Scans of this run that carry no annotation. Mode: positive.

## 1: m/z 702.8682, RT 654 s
[226.953,100]|[362.929,35]|[430.915,20]|[294.941,12]
[158.964,11]|[227.957,5]|[228.961,4]|[502.897,4]
[702.865,3]|[566.880,3]|[363.932,3]|[498.902,3]
[472.903,3]|[395.170,3]

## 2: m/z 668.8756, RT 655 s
[226.952,100]|[362.928,50]|[430.914,44]|[566.890,26]
[294.934,24]|[227.958,20]|[498.905,19]|[176.937,12]
[419.459,12]|[469.939,12]|[567.882,11]|[228.951,10]
[464.862,10]|[158.962,10]

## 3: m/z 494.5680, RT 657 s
[494.567,100]|[158.968,9]|[227.955,7]|[386.154,6]
[321.169,5]|[361.940,5]|[242.253,5]|[184.887,5]
[245.126,5]|[226.954,5]|[242.283,5]|[357.140,4]
[107.968,4]|[184.100,4]

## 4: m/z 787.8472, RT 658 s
[226.951,100]|[430.918,28]|[404.909,25]|[235.135,25]
[200.953,22]|[444.959,22]|[256.003,21]|[158.958,21]
[731.495,21]|[362.926,20]|[732.501,19]|[608.885,19]
[242.984,18]|[591.693,18]

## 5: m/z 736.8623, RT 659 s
[226.953,100]|[430.915,77]|[362.923,62]|[566.895,50]
[294.940,41]|[227.956,36]|[432.928,31]|[498.897,31]
[158.964,28]|[396.896,19]|[464.860,19]|[242.932,19]
[431.899,18]|[439.138,18]

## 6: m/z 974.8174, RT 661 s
[566.893,100]|[430.916,80]|[226.953,58]|[362.927,41]
[498.902,36]|[702.865,34]|[634.874,27]|[432.923,15]
[770.859,15]|[568.888,13]|[431.905,12]|[634.954,11]
[378.893,11]|[635.874,10]

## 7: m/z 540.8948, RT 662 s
[200.952,100]|[336.930,79]|[265.966,47]|[226.951,46]
[158.971,27]|[385.150,20]|[202.962,18]|[539.292,17]
[198.953,17]|[447.974,17]|[243.931,16]|[294.949,16]
[268.937,16]|[129.985,16]

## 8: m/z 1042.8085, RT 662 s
[226.951,100]|[566.885,87]|[634.875,63]|[430.913,52]
[362.927,51]|[702.875,49]|[498.899,41]|[770.861,40]
[430.946,34]|[227.950,25]|[499.902,20]|[158.963,18]
[838.821,17]|[838.865,17]

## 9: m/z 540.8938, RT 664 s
[200.952,100]|[226.950,26]|[158.965,19]|[129.990,17]
[265.152,16]|[270.974,16]|[244.920,14]|[520.429,14]
[135.003,13]|[201.965,13]|[539.362,13]|[159.972,13]
[407.295,13]|[132.983,13]

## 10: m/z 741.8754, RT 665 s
[226.952,100]|[158.963,47]|[401.935,35]|[336.931,33]
[265.962,29]|[216.928,23]|[433.248,22]|[404.915,19]
[200.956,18]|[227.959,17]|[333.958,16]|[447.927,16]
[434.260,16]|[570.876,15]

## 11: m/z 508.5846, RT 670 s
[508.585,100]|[158.968,23]|[238.943,20]|[483.290,15]
[160.000,14]|[503.598,12]|[263.163,11]|[265.963,11]
[165.952,10]|[226.951,10]|[230.927,9]|[382.876,9]
[200.949,9]|[505.337,9]

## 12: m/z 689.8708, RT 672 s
[226.950,100]|[336.924,31]|[362.923,30]|[227.958,24]
[472.902,21]|[352.901,20]|[270.981,19]|[327.880,17]
[284.924,16]|[469.929,16]|[265.963,15]|[200.954,15]
[242.922,14]|[686.447,14]

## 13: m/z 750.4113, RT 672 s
[709.381,100]|[710.387,50]|[226.954,41]|[711.386,37]
[712.389,24]|[362.940,23]|[447.909,13]|[158.957,13]
[200.953,12]|[622.886,12]|[685.438,12]|[448.876,11]
[465.208,11]|[129.988,11]

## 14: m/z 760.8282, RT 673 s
[226.953,100]|[362.927,38]|[336.931,27]|[352.894,24]
[270.983,21]|[265.973,20]|[634.864,20]|[420.892,18]
[305.233,18]|[230.990,17]|[430.922,17]|[269.993,16]
[406.958,16]|[635.872,16]

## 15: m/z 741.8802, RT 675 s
[226.955,100]|[336.931,80]|[158.966,58]|[200.951,42]
[265.959,41]|[362.927,38]|[472.889,28]|[515.901,22]
[431.917,22]|[404.959,21]|[242.928,19]|[378.912,18]
[436.957,17]|[197.978,16]

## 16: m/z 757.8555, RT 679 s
[226.951,100]|[158.961,45]|[713.406,36]|[498.904,34]
[362.932,32]|[755.455,30]|[430.907,28]|[634.876,24]
[243.825,21]|[566.885,18]|[473.469,18]|[488.865,18]
[714.404,17]|[379.910,16]

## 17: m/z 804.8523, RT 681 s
[226.953,100]|[430.915,31]|[362.928,29]|[294.937,26]
[498.903,21]|[158.961,21]|[702.867,12]|[398.838,11]
[634.882,11]|[393.293,10]|[614.309,10]|[638.847,10]
[770.849,9]|[265.970,9]

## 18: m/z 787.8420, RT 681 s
[226.952,100]|[379.921,28]|[447.908,26]|[430.914,25]
[265.959,24]|[294.939,24]|[243.942,22]|[362.922,17]
[498.925,17]|[514.969,16]|[158.962,16]|[378.890,15]
[138.019,15]|[99.114,15]

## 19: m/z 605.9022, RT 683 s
[200.956,100]|[226.952,60]|[158.965,33]|[265.967,31]
[336.924,23]|[129.985,17]|[277.177,15]|[123.119,14]
[181.084,14]|[197.971,14]|[269.063,14]|[307.132,14]
[301.898,13]|[563.478,13]

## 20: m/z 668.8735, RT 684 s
[226.952,100]|[362.929,36]|[294.944,26]|[430.915,21]
[634.877,20]|[158.967,14]|[197.976,14]|[498.893,13]
[498.924,12]|[566.894,9]|[243.929,9]|[343.933,9]
[107.964,9]|[431.926,9]

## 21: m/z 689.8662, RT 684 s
[226.954,100]|[352.902,52]|[420.895,30]|[362.927,27]
[401.935,24]|[608.890,23]|[158.964,22]|[430.907,21]
[294.945,18]|[472.930,17]|[545.893,15]|[552.969,15]
[556.851,15]|[494.884,14]

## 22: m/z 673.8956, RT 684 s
[226.957,100]|[265.964,77]|[200.954,72]|[158.964,43]
[430.916,34]|[336.937,29]|[266.967,21]|[287.223,19]
[433.222,18]|[162.941,18]|[362.921,18]|[264.927,18]
[427.845,17]|[271.166,17]

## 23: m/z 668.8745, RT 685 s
[226.952,100]|[430.913,48]|[362.927,33]|[566.897,28]
[294.945,20]|[158.966,18]|[228.960,16]|[635.964,14]
[495.901,14]|[379.915,14]|[227.954,12]|[650.861,11]
[504.854,11]|[634.889,11]

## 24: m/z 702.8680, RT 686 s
[226.952,100]|[362.927,47]|[158.965,20]|[430.916,14]
[294.942,13]|[498.897,7]|[227.955,4]|[90.979,4]
[702.870,3]|[431.924,3]|[642.600,2]|[227.202,2]
[307.975,2]|[363.928,2]

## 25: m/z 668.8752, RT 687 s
[226.952,100]|[362.925,41]|[430.912,32]|[158.963,31]
[498.904,25]|[566.884,18]|[465.217,14]|[221.114,10]
[249.153,10]|[648.769,10]|[436.869,9]|[297.144,9]
[394.888,9]|[395.067,9]

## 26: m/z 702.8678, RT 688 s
[226.952,100]|[362.928,31]|[294.938,14]|[430.913,10]
[158.966,8]|[227.958,5]|[498.915,3]

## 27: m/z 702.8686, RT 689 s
[226.952,100]|[362.926,35]|[430.911,19]|[294.939,17]
[158.964,13]|[227.956,6]|[228.956,6]|[498.906,6]
[363.928,5]|[566.901,3]|[296.934,2]|[298.920,2]
[235.134,2]|[364.928,2]

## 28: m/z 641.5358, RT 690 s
[641.533,100]|[226.952,64]|[158.966,35]|[379.904,22]
[362.926,13]|[90.975,12]|[176.979,12]|[378.920,12]
[117.097,12]|[430.923,12]|[336.917,11]|[174.954,11]
[216.928,11]|[447.908,11]

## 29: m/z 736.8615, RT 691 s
[226.951,100]|[430.914,48]|[362.924,46]|[498.902,45]
[158.964,32]|[702.862,26]|[566.888,25]|[634.887,24]
[431.921,20]|[367.281,13]|[460.267,13]|[363.932,12]
[567.880,12]|[601.236,12]

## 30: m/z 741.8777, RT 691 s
[226.951,100]|[265.960,65]|[401.932,43]|[200.953,41]
[336.926,40]|[158.961,39]|[362.929,36]|[266.972,28]
[197.986,27]|[404.910,22]|[498.910,20]|[129.993,20]
[120.970,18]|[430.918,18]

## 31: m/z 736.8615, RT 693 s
[226.951,100]|[430.916,91]|[362.924,82]|[566.887,65]
[158.963,47]|[634.879,32]|[431.910,29]|[498.900,24]
[723.811,22]|[703.872,21]|[242.924,19]|[705.880,18]
[200.960,17]|[354.901,17]

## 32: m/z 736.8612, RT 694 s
[226.953,100]|[430.915,48]|[566.909,26]|[362.930,24]
[634.879,22]|[702.869,19]|[294.941,17]|[158.963,14]
[498.901,13]|[464.905,12]|[431.934,10]|[499.908,9]
[422.887,9]|[242.926,8]

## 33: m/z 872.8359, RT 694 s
[226.954,100]|[362.926,79]|[430.913,28]|[498.905,27]
[838.953,21]|[702.862,20]|[703.342,17]|[736.829,16]
[158.968,15]|[294.943,15]|[667.868,15]|[711.122,15]
[770.844,15]|[668.825,15]

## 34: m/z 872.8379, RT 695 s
[226.954,100]|[362.931,46]|[430.913,41]|[498.915,39]
[294.939,30]|[566.895,25]|[770.853,22]|[634.885,17]
[702.861,17]|[343.221,16]|[838.862,16]|[158.977,15]
[602.799,15]|[639.856,14]

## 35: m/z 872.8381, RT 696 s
[226.954,100]|[430.915,35]|[158.967,30]|[566.894,26]
[362.928,23]|[770.839,20]|[498.900,19]|[462.873,17]
[702.888,17]|[298.972,15]|[499.902,15]|[294.941,14]
[540.862,14]|[802.803,14]

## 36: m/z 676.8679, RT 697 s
[404.919,100]|[336.927,71]|[265.965,61]|[226.952,56]
[401.933,28]|[567.880,24]|[239.966,22]|[158.962,20]
[541.029,18]|[200.951,18]|[200.967,17]|[446.880,17]
[515.907,17]|[311.267,17]

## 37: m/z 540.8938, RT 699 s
[200.953,100]|[226.952,59]|[158.959,45]|[255.998,16]
[129.988,16]|[197.981,16]|[265.958,14]|[256.259,13]
[270.999,13]|[394.420,12]|[135.004,12]|[311.971,12]
[538.242,12]|[200.918,11]

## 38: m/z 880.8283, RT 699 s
[226.953,100]|[608.881,84]|[158.970,55]|[469.913,44]
[537.905,35]|[540.904,35]|[741.886,35]|[605.899,34]
[811.308,28]|[676.871,27]|[227.955,27]|[336.937,27]
[673.900,27]|[106.951,26]

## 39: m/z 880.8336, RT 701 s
[226.956,100]|[430.934,50]|[608.878,50]|[362.927,46]
[605.899,37]|[540.899,34]|[272.001,31]|[420.882,29]
[674.972,27]|[242.928,26]|[158.964,26]|[258.896,25]
[610.880,25]|[498.895,25]

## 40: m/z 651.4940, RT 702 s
[226.954,100]|[651.492,83]|[243.943,40]|[362.933,36]
[430.918,29]|[649.458,26]|[583.887,21]|[498.908,20]
[379.948,20]|[332.850,18]|[200.958,17]|[628.917,16]
[649.343,16]|[446.918,15]

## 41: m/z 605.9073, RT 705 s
[200.952,100]|[265.963,71]|[226.956,48]|[129.986,46]
[158.963,34]|[336.932,34]|[413.123,19]|[362.929,19]
[321.179,18]|[201.962,17]|[293.109,17]|[538.816,17]
[130.991,17]|[242.937,17]

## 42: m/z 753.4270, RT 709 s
[685.434,100]|[686.441,62]|[226.950,26]|[687.433,15]
[709.398,14]|[430.907,12]|[711.392,10]|[712.397,10]
[265.961,9]|[710.409,8]|[420.888,8]|[348.999,8]
[483.189,7]|[94.065,7]

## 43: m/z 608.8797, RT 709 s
[336.925,100]|[404.919,31]|[226.952,29]|[270.975,23]
[268.961,20]|[200.954,18]|[476.193,15]|[158.157,15]
[265.963,14]|[226.927,14]|[379.911,12]|[401.944,12]
[449.070,12]|[375.946,12]

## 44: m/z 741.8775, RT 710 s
[226.951,100]|[336.932,85]|[430.928,45]|[265.967,45]
[158.965,43]|[362.928,39]|[404.914,38]|[401.948,29]
[472.905,29]|[268.938,20]|[739.443,20]|[268.972,20]
[685.455,18]|[413.270,16]

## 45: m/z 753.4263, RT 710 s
[685.437,100]|[686.436,44]|[226.951,31]|[362.920,16]
[710.386,12]|[709.385,11]|[711.382,11]|[336.919,10]
[536.924,9]|[598.836,9]|[123.946,9]|[556.843,9]
[666.847,9]|[184.065,8]

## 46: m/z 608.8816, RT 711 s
[336.929,100]|[226.953,85]|[200.952,67]|[265.962,51]
[158.966,50]|[242.924,42]|[268.932,33]|[472.897,29]
[270.974,23]|[404.917,22]|[337.932,21]|[606.274,21]
[249.162,20]|[370.202,20]

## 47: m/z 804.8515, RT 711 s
[226.950,100]|[430.916,59]|[362.921,39]|[498.898,38]
[158.967,37]|[566.883,36]|[702.871,27]|[401.942,19]
[770.856,17]|[634.882,17]|[530.887,16]|[243.947,15]
[296.940,15]|[294.934,14]

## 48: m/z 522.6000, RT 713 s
[522.601,100]|[226.960,22]|[158.967,19]|[256.271,13]
[200.954,13]|[272.313,12]|[406.653,10]|[179.066,10]
[520.579,9]|[311.176,9]|[295.253,9]|[338.059,9]
[159.972,8]|[163.007,8]

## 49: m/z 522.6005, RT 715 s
[522.600,100]|[158.978,11]|[200.961,9]|[134.999,9]
[385.144,9]|[197.987,8]|[270.315,8]|[164.087,7]
[298.920,7]|[230.922,7]|[281.070,6]|[478.526,6]
[519.293,6]|[518.337,6]

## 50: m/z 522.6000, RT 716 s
[522.594,100]|[226.949,11]|[455.245,8]|[320.948,7]
[257.132,6]|[216.929,6]|[184.984,6]|[158.961,6]
[319.189,6]|[145.968,5]|[291.124,5]|[249.923,5]
[251.133,5]|[357.242,5]

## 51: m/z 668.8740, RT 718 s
[226.952,100]|[362.924,44]|[566.885,30]|[430.915,27]
[498.907,24]|[294.944,19]|[634.878,16]|[430.978,15]
[242.933,14]|[158.964,14]|[431.933,13]|[244.168,10]
[537.258,10]|[302.981,10]

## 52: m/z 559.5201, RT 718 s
[559.519,100]|[226.950,17]|[158.961,12]|[216.925,12]
[236.167,7]|[471.411,7]|[421.222,6]|[230.927,6]
[353.920,6]|[351.148,6]|[218.920,6]|[241.148,5]
[352.894,5]|[373.253,5]

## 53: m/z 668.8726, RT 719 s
[430.915,100]|[226.953,81]|[294.941,75]|[362.929,65]
[634.870,56]|[158.965,54]|[498.905,41]|[228.957,38]
[566.897,30]|[465.219,25]|[431.919,24]|[90.983,23]
[595.724,23]|[499.906,21]

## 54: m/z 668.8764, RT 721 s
[226.973,100]|[430.961,52]|[362.959,39]|[566.950,29]
[498.946,17]|[158.978,13]|[431.956,11]|[200.974,11]
[432.985,11]|[394.927,9]|[159.990,9]|[603.549,9]
[531.077,9]|[633.453,9]

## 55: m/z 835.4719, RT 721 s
[430.957,100]|[226.973,63]|[362.963,57]|[498.952,25]
[767.557,25]|[768.555,22]|[294.968,18]|[158.981,13]
[634.972,12]|[566.944,11]|[769.560,9]|[634.937,8]
[159.055,7]|[702.939,7]

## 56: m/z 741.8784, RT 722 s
[433.276,100]|[226.973,82]|[265.992,71]|[336.960,48]
[313.311,40]|[200.972,37]|[430.955,24]|[242.951,23]
[362.959,22]|[201.038,21]|[158.982,19]|[489.973,18]
[499.090,18]|[130.001,16]

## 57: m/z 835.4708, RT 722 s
[430.958,100]|[226.972,93]|[362.962,83]|[498.948,44]
[767.563,34]|[566.942,24]|[768.566,23]|[158.978,23]
[431.946,20]|[634.937,18]|[294.964,15]|[770.898,13]
[173.097,13]|[703.953,11]

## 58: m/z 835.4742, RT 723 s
[430.914,100]|[226.953,95]|[362.925,47]|[767.482,20]
[498.900,20]|[294.941,13]|[566.892,12]|[770.867,12]
[363.926,11]|[431.910,9]|[227.955,8]|[768.485,8]
[769.477,7]|[132.985,6]

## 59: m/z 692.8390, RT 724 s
[226.953,100]|[216.925,45]|[430.917,39]|[158.969,34]
[362.923,31]|[336.923,30]|[352.899,29]|[106.887,21]
[200.949,20]|[344.968,20]|[422.882,20]|[159.966,19]
[460.301,19]|[453.160,18]

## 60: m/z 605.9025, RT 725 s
[200.950,100]|[226.950,44]|[265.964,43]|[158.964,36]
[129.985,26]|[362.920,23]|[336.930,22]|[235.128,18]
[197.971,18]|[90.978,17]|[268.937,17]|[379.929,17]
[329.130,16]|[227.957,15]

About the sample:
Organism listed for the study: Scleractinia
Instrument: maXis
Study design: Scrapings from autonomous reef monitoring structures (ARMS) deployed around Papua New Guinea along a known pH gradient were profiled by LC-MS. The study aims to relate the metabolomes of the reef communities to the pH gradient.
Preparation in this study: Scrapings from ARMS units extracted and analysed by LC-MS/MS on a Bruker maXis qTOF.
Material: ARMS unit scrapings
Setting: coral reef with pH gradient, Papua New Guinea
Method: maXis qTOF LC-MS
Dataset: Papua New Guinea pH gradient ARMS
Keywords: marine, coral, ARMS
